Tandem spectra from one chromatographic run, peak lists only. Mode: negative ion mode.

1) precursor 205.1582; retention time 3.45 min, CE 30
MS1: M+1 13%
137.6384 2
151.1811 2
153.1423 1
205.1585 100

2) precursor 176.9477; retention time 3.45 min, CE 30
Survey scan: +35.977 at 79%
94.9791 10
156.9415 100
158.9372 12
174.9534 2
176.9482 20

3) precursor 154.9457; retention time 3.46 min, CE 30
72.9915 4
154.9458 100

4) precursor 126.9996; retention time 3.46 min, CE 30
82.4869 100

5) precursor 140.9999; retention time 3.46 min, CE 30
78.1047 91
114.7840 90
138.7977 100

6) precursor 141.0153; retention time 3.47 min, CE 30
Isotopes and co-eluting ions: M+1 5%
72.4453 100
73.4830 86
116.1001 90
125.6174 90

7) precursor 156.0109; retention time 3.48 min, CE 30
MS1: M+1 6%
79.9795 4
92.0489 52
156.0108 100

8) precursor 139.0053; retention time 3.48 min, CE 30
74.9827 4
96.9586 100
108.9073 4
139.0053 26

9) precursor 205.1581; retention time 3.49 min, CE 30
80.3216 2
89.3612 2
121.4101 2
129.7425 1
149.4108 2
183.6502 2
205.1585 100

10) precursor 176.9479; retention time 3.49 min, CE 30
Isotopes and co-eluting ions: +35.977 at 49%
94.9792 8
156.9415 100
158.9375 10
176.9482 17

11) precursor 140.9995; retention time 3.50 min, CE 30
119.4750 100
122.3133 97

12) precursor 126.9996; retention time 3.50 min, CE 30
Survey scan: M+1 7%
76.0269 84
77.9826 100
86.9243 74

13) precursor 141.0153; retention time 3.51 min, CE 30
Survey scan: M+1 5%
83.0945 90
103.0618 92
104.0668 100
124.7695 98

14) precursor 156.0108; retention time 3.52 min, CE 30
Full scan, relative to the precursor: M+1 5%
78.9716 2
79.9792 3
92.0489 45
156.0108 100

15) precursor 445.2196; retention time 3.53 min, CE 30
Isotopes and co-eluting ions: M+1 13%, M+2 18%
70.0711 26
192.8392 24
203.1929 23
313.2525 28
331.2661 100

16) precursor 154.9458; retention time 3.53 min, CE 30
72.9914 1
74.9945 1
126.8546 1
154.9457 100

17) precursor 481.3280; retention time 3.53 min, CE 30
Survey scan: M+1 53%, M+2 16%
130.0604 41
181.1235 44
202.8066 72
291.2080 48
318.2421 50
370.4195 46
371.7844 49
376.8367 51
391.2326 100

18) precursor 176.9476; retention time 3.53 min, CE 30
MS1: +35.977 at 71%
94.9788 8
156.9415 100
158.9373 12
176.9479 18

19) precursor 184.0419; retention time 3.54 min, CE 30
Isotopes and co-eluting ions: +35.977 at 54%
76.9682 4
94.9789 4
97.9709 2
166.0318 10
175.1977 2
184.0420 100

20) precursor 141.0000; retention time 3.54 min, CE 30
72.3150 91
75.8657 100
80.4092 84
82.0727 92
136.0753 98

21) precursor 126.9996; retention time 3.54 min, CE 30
70.0368 100
70.0718 96

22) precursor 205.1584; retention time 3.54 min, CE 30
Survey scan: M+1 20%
74.7220 2
105.6757 1
113.5100 2
146.7028 2
162.5648 2
205.1585 100

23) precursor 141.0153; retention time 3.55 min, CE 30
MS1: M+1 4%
129.4874 72
135.0008 83
141.0186 100

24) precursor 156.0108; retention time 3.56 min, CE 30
78.9716 3
79.9793 1
92.0489 45
156.0108 100

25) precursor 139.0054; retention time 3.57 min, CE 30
73.1675 4
73.2500 5
78.1702 4
96.9585 100
129.7905 5
139.0056 32

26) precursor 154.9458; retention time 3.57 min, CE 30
72.9917 2
87.1031 1
88.0853 1
154.9457 100

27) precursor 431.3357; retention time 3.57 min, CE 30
120.7471 23
217.0379 27
389.1902 23
412.8263 100

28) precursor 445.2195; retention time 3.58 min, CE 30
197.2465 78
205.1349 22
313.2550 33
331.2655 100
415.3037 27

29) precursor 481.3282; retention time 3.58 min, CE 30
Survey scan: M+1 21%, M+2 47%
80.0849 76
84.9797 75
123.0896 79
289.9432 87
391.2350 100

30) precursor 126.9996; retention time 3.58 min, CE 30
80.1615 82
95.8140 100

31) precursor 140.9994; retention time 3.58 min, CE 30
70.7872 78
99.5550 100
101.6874 82
115.6793 94

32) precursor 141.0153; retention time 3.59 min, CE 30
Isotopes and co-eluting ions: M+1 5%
72.6679 50
125.9891 46
131.5982 51
141.0192 100

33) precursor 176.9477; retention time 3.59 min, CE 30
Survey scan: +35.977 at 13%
94.9790 11
156.9414 100
158.9378 10
176.9477 16

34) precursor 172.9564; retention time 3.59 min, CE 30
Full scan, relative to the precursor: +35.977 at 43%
76.9684 2
154.9457 100
172.9564 21

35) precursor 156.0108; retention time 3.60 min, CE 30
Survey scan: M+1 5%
78.9716 1
79.9793 1
92.0489 49
156.0108 100

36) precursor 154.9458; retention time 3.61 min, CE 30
72.9916 2
154.9457 100

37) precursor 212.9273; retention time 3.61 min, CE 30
92.0489 16
93.0523 18
136.0421 16
137.0461 12
141.0000 14
142.0033 18
147.0994 46
149.1151 100
156.0109 9
157.0136 14

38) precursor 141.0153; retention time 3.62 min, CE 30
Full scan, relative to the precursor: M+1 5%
76.9352 94
81.9588 67
92.9206 74
94.1304 100
97.0850 84
118.9295 92
121.0576 85
124.0500 76
125.9812 83
133.1534 78

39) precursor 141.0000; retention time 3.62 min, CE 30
141.0193 100

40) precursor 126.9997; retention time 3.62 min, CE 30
74.4449 94
80.7710 100

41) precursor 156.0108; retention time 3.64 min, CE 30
78.9719 1
79.9793 2
92.0489 48
156.0108 100

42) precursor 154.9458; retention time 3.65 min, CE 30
72.9915 1
154.9457 100

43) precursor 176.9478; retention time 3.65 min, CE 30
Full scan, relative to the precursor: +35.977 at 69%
94.9792 8
156.9414 100
158.9370 9
176.9483 19

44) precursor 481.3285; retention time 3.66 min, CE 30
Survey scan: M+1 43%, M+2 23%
87.0665 75
203.2147 62
391.2356 100
461.7346 72

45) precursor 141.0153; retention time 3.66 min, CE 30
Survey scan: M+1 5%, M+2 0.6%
128.1621 95
134.1533 95
137.9675 100

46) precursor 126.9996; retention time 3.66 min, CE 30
71.8714 97
94.6035 88
105.4356 100

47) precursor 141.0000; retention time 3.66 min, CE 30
83.2254 100
85.8329 92

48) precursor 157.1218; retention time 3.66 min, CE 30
75.0073 4
92.0485 3
93.0524 6
96.9750 4
98.9376 16
111.8608 3
113.0956 5
113.9246 58
157.1216 100

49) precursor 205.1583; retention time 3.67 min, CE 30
83.9535 2
100.0781 1
158.1175 1
205.1584 100

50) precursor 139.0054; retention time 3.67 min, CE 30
78.3301 4
78.9951 4
96.9585 100
111.5478 4
139.0051 27

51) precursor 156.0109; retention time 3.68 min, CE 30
78.9716 3
79.9795 3
92.0490 48
156.0108 100

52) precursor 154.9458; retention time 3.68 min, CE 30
72.9914 4
107.6446 1
134.9448 1
154.9458 100

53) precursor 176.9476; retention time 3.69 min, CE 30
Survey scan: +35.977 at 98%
94.9791 10
156.9414 100
158.9359 10
176.9482 17

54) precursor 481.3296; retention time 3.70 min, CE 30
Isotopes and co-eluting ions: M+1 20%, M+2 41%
98.0551 47
203.2048 48
357.1158 64
391.2295 100

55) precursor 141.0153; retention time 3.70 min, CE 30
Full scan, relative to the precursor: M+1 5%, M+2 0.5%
77.7635 88
87.1069 100

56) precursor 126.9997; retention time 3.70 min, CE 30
70.8813 82
74.0833 85
78.0639 100
79.0820 82
91.0042 82
92.0486 91
100.9887 88
117.9544 81
122.9378 94
124.9182 84

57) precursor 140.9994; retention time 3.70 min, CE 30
73.1514 89
91.7828 100

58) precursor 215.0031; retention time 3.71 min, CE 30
92.0486 3
93.0520 9
142.9953 3
143.9989 4
147.0989 10
149.1149 32
154.9457 100
159.0088 2
172.9560 15
196.9924 12

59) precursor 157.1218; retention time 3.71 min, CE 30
75.0072 7
93.0522 13
96.9746 5
98.9377 18
113.0951 4
113.9246 80
113.9792 3
157.1219 100

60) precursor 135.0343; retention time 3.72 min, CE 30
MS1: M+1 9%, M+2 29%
80.8781 88
83.0738 100
106.0744 82

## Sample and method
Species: Homo sapiens
Acquired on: Thermo Q Exactive Plus Orbitrap
Time: time point 2
Material: jejunum lumen supernatant
Method: CSH, negative mode
This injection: factor: Time point 2
Project: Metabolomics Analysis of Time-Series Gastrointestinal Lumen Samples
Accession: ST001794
